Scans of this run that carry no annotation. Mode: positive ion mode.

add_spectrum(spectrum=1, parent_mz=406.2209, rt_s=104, ions=[(110.0694, 240), (130.0486, 235), (147.0758, 372), (183.1122, 598), (211.1085, 556), (233.0757, 278), (301.1320, 999), (388.1706, 366), (397.1772, 507), (397.6743, 212)])

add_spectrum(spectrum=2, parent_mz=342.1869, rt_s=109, ions=[(105.0336, 428), (110.0701, 132), (163.0747, 999), (164.0783, 254), (171.0040, 94), (189.0570, 94), (215.9533, 90), (225.0614, 94), (257.0155, 97), (285.1231, 104)])

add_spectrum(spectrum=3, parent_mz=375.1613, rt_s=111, ions=[(129.1045, 333), (144.0805, 505), (188.0713, 333), (212.1570, 333), (217.0948, 999), (233.1266, 436), (313.1202, 425), (321.1376, 344), (342.8539, 367), (343.8560, 333)])

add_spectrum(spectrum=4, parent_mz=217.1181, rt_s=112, ions=[(115.0568, 87), (132.0794, 87), (144.0806, 999), (145.0839, 191), (151.0727, 87), (171.0915, 99), (173.0826, 85), (181.0870, 101), (183.0606, 118), (215.0853, 90)])

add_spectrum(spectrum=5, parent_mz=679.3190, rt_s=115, ions=[(129.1046, 138), (295.0418, 86), (301.0765, 80), (305.0710, 83), (329.9015, 80), (337.1048, 539), (338.1064, 113), (365.1353, 999), (366.1341, 359), (591.1823, 104)])

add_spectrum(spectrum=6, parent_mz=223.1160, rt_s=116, ions=[(107.0867, 963), (109.0628, 892), (123.0656, 963), (157.9730, 892), (176.0695, 820), (179.1726, 820), (181.0832, 856), (205.0792, 999), (207.1049, 999), (221.1618, 820)])

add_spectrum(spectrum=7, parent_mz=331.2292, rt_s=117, ions=[(105.0322, 373), (135.0806, 68), (149.0587, 999), (150.0637, 223), (159.0946, 68), (185.0486, 60), (214.1105, 68), (215.1329, 63), (230.2664, 60), (244.0656, 63)])

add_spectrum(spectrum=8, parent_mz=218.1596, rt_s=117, ions=[(105.0349, 100), (123.0788, 89), (127.0344, 57), (155.1062, 72), (165.0900, 146), (167.1033, 112), (183.0471, 64), (183.1009, 999), (184.1055, 180), (195.1138, 62)])

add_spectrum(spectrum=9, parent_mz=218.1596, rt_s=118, ions=[(125.0899, 74), (141.0896, 93), (155.1065, 158), (165.0925, 105), (167.1082, 133), (183.1014, 999), (184.1030, 230), (195.0444, 74), (196.0955, 84), (197.1103, 74)])

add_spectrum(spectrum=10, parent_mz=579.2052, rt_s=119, ions=[(123.0424, 267), (127.0400, 288), (163.0397, 357), (247.0607, 305), (271.0562, 361), (276.0573, 350), (289.0690, 899), (291.0865, 999), (409.0908, 489), (427.1017, 500)])

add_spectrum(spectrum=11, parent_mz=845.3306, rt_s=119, ions=[(123.0423, 289), (139.0394, 280), (140.0407, 83), (147.0459, 110), (165.0546, 79), (207.0608, 160), (291.0861, 999), (292.0869, 244), (423.1281, 476), (424.1302, 122)])

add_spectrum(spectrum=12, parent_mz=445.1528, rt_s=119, ions=[(129.0660, 905), (173.0223, 811), (215.1066, 936), (217.0983, 905), (239.0932, 999), (245.1838, 749), (251.0922, 811), (261.1111, 811), (285.1498, 749), (289.0207, 780)])

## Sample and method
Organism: Homo sapiens
MS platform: maXis
Preparation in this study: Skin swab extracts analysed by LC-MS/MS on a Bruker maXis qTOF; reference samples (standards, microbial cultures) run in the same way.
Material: skin swab
Title: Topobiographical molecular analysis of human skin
